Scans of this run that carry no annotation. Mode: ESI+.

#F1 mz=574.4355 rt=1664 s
557.3964 999
291.2288 849
556.3983 583
413.2744 513
572.4717 464
105.0654 429
558.3935 429
571.4922 402
133.0879 389
355.2029 362
121.0634 358
423.3089 354
481.3647 318
538.4454 305
482.3539 296
336.2615 283
427.3229 283
537.4907 283

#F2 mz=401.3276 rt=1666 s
277.2139 999
295.2251 987
365.3056 641
399.3076 326
296.2245 176
347.2850 142
366.3004 124
278.2202 117
95.0778 102
113.0961 96
91.0458 73
297.2322 72
367.3066 59
109.1048 56
358.1719 50
105.0660 50
273.1983 50
121.1014 48

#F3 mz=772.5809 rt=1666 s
772.5766 999
423.3035 212
755.5472 127
765.7999 121
115.0760 90
465.3478 50
424.2960 49
300.7347 44
483.3518 41
357.1603 41
758.5421 37
413.1648 33
405.2821 32
300.2287 31
572.3654 29
756.6077 29
389.2808 27
291.2193 27

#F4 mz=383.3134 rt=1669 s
291.2312 999
295.2292 907
277.2137 790
251.0537 722
109.0973 672
314.0493 630
307.2556 596
253.0466 588
364.3163 554
365.2915 554
252.0440 537
366.1910 529
273.0339 521
324.3206 462
271.1180 453
347.3101 437
121.0684 420
268.1996 412

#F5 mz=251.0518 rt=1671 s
251.0500 999
95.0518 470
152.0589 425
153.0885 252
103.0567 237
135.0645 237
117.0661 168
113.0896 124
96.0537 119
172.9317 54

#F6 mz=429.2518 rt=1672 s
285.1698 999
121.0651 889
317.1287 768
107.0494 605
301.1765 451
427.3458 451
91.0520 423
305.2450 418
100.0684 307
271.1541 307
427.2148 274
103.0500 250
379.0637 250
425.0993 250
291.2332 245
117.9551 240
402.3769 240
312.2549 235

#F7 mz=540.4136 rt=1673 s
538.5882 999
341.1815 240
537.5775 104
103.0388 73
295.1740 45
523.4173 41
270.3146 33
538.3555 28
342.1786 27
296.3251 26
357.1462 25

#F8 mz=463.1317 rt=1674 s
299.0634 999
355.0695 644
281.0537 351
267.0006 286
283.0332 272
300.0640 263
285.0147 160
301.0518 159
357.0654 155
356.0766 133
427.3145 100
429.3348 88
297.0803 83
277.2084 74
341.0191 67
327.2310 66
359.0248 65
365.2903 59

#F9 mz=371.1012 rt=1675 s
369.4209 999
369.2560 205
368.4197 113
324.3221 84
355.0675 63
337.3043 50
327.3277 38
106.1015 37
329.1727 35
285.0119 31
104.0540 30
283.1250 30
242.0931 28
255.2592 28
268.0193 28
133.0928 27
304.2247 26
114.0562 25

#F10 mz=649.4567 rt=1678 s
649.4489 999
335.1661 121
307.1368 85
336.1718 36
376.1957 26
308.1328 20
365.1876 17
377.1874 15
354.1687 14
647.4329 13
631.4312 12
305.2538 12
355.1712 11
353.1752 10
337.1635 10
646.3900 9
309.1923 8
275.1390 7

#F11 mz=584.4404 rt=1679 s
385.2082 999
584.4456 463
103.0365 309
567.4456 270
339.2000 243
582.6195 241
283.2599 220
386.2078 213
357.1503 156
582.4581 132
552.5003 125
299.2578 117
568.4255 112
371.2294 99
581.5807 90
368.1949 83
387.2311 77
566.3878 69

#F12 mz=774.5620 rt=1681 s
774.5519 999
255.2303 333
757.5384 228
758.5186 168
377.3152 74
283.2690 70
605.5441 69
256.2366 63
357.1415 60
759.5255 56
343.2759 52
388.2993 49
508.4033 48
374.2779 44
269.2127 43
299.2508 33
353.3037 31
577.5181 31

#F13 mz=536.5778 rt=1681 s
536.5759 999
270.3095 41
298.3471 39
296.3249 36
284.2934 33
268.2971 31
497.3253 29
534.3782 29
312.3249 28
357.1568 27
341.1845 26
271.3083 19
534.5754 18
519.3674 14
295.2545 13
481.3609 12
299.3406 11
311.2387 11

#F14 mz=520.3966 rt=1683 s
288.0847 999
289.0900 626
117.0884 572
270.0712 572
518.4620 497
357.2759 367
291.2190 354
503.3099 329
407.3071 307
482.3385 281
483.3456 266
449.3001 262
465.3506 259
467.3260 250
349.2536 244
330.1282 237
425.3128 237
487.3332 215

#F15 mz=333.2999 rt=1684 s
331.2222 999
135.1165 646
290.0685 504
289.1652 494
107.0822 464
122.0507 454
105.0293 434
258.2355 434
95.0806 424
136.1104 424
91.0453 414
257.2239 353
119.0815 343
315.2302 333
93.0638 323
316.2339 313
97.0637 282
108.9144 182

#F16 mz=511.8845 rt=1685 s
509.5462 999
377.2592 243
378.2631 185
373.1166 169
357.1473 138
101.0611 105
112.0789 100
455.3218 99
396.3840 97
298.1078 96
510.2101 95
429.3140 86
273.1958 84
351.2645 84
509.3146 84
280.1510 83
327.1834 83
117.0847 79

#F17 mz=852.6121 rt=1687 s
837.4761 999
852.6169 669
495.4237 535
292.0569 526
837.7150 518
302.1057 482
542.1462 482
291.6895 473
341.2682 455
362.2683 455
408.3912 446
107.0484 437
540.2643 437
836.5442 437
372.1002 428
121.0868 384
356.0647 384
378.2399 375

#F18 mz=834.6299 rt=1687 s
834.6247 999
818.5927 497
357.1172 421
817.5975 340
821.6326 335
387.1533 319
483.2992 313
380.3103 302
272.2690 297
390.3877 297
117.0825 286
341.3578 281
386.7816 275
493.2372 270
571.4050 270
287.1425 265
339.2478 259
497.0562 259

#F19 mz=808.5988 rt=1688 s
658.4418 999
291.2281 952
357.1421 844
358.1351 762
657.4541 682
765.7774 675
315.1617 554
493.1118 554
531.3284 493
497.3147 472
411.2295 459
419.2814 412
792.5762 385
101.0557 371
279.1260 365
495.8422 365
511.2689 358
793.5853 358

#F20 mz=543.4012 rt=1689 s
525.3898 999
273.1419 409
526.3933 396
287.1566 380
540.5922 376
398.3220 318
288.1663 209
529.3675 205
327.2019 197
527.4039 192
291.2094 184
383.3381 182
541.3311 171
103.0351 168
399.3248 158
515.4140 158
516.3958 155
115.0732 150

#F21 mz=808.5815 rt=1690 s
808.5754 999
357.1436 364
493.1187 173
792.5342 164
497.3291 163
317.2260 149
336.2579 149
358.1494 121
793.6204 121
565.3705 115
657.4459 115
513.2217 113
791.5576 113
425.4047 101
493.3181 101
121.1069 97
316.1017 97
338.2731 96

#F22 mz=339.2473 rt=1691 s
339.2492 999
337.2460 270
93.0649 111
323.2047 90
322.1982 86
304.2791 85
303.2619 83
91.0436 75
110.1055 75
111.1104 75
283.2589 75
267.0610 70
291.1918 70
277.2556 66
279.2115 66
300.2660 63
105.0682 58
319.2895 58

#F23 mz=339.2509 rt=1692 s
339.2496 999
295.2248 125
337.2454 111
105.0724 67
127.1206 63
109.0582 62
108.0850 60
275.1302 59
123.1146 56
133.0588 56
273.3153 54
169.1085 53
97.0845 51
267.2255 50
295.0733 50
323.1760 50
323.2727 50
306.2541 47

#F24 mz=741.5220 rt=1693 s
553.4766 999
551.4979 882
420.2191 766
299.2565 357
309.2696 298
341.2702 256
687.4769 254
739.3605 229
554.4944 227
739.5265 222
552.4991 212
601.5076 201
327.2917 199
395.3493 191
332.2050 180
458.3094 170
316.1143 155
294.2073 149

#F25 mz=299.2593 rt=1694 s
95.0792 999
119.0871 522
268.1360 455
282.2851 455
264.1469 444
284.1397 300
297.1251 222
269.2458 111
129.9978 89
297.2253 78
269.1038 67

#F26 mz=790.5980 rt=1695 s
773.5730 999
774.5504 641
357.1510 611
413.3639 493
117.0903 476
339.2516 417
474.3390 399
271.2746 394
461.3409 370
605.5490 364
420.1913 347
431.1922 335
399.4012 323
307.2762 317
262.7082 300
411.3197 300
442.2335 300
340.2870 294

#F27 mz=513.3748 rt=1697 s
511.5463 999
105.0680 843
511.3222 824
510.5440 755
513.3672 755
119.0798 346
496.4009 346
327.1998 304
270.3130 292
358.1401 276
290.2793 273
291.2697 235
305.2419 235
298.2779 228
369.3140 228
477.3441 219
510.3182 219
106.0498 209

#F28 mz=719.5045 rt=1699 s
575.5010 999
716.5367 949
329.2979 773
115.0858 748
285.2716 740
710.9904 737
717.5472 722
703.4838 596
569.3962 564
705.4740 474
682.4855 435
351.2822 420
411.3597 413
577.5028 403
327.2804 392
335.2503 388
101.0561 385
406.3349 385

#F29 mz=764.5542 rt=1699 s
764.5500 999
613.4258 146
357.1457 115
747.5141 104
748.5108 92
291.2323 83
614.4305 76
495.4432 68
762.5211 59
487.2722 49
121.0690 47
615.4265 38
279.1448 32
299.1852 32
283.2543 32
335.2459 29
91.0532 26
749.5272 26

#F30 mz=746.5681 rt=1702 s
746.5634 999
729.5353 199
730.5337 98
744.5840 78
547.3321 76
357.1478 60
608.5558 58
559.4715 56
607.5713 41
283.2568 39
423.2999 36
376.1630 31
315.2899 31
730.7977 31
743.4307 30
573.4903 29
300.1479 29
151.1100 25

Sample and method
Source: Bacteria (unidentified marine isolate)
Instrument: micrOTOF-Q II
Preparation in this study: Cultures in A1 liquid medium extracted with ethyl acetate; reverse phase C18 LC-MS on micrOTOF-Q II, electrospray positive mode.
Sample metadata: insecticidal activity class: C; medium: A1 liquid medium; method: C18 reverse phase, ESI positive, micrOTOF-Q II; material: bacterial culture extract; extract: ethyl acetate
Project: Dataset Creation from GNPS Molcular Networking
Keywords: Marine, Bacteria
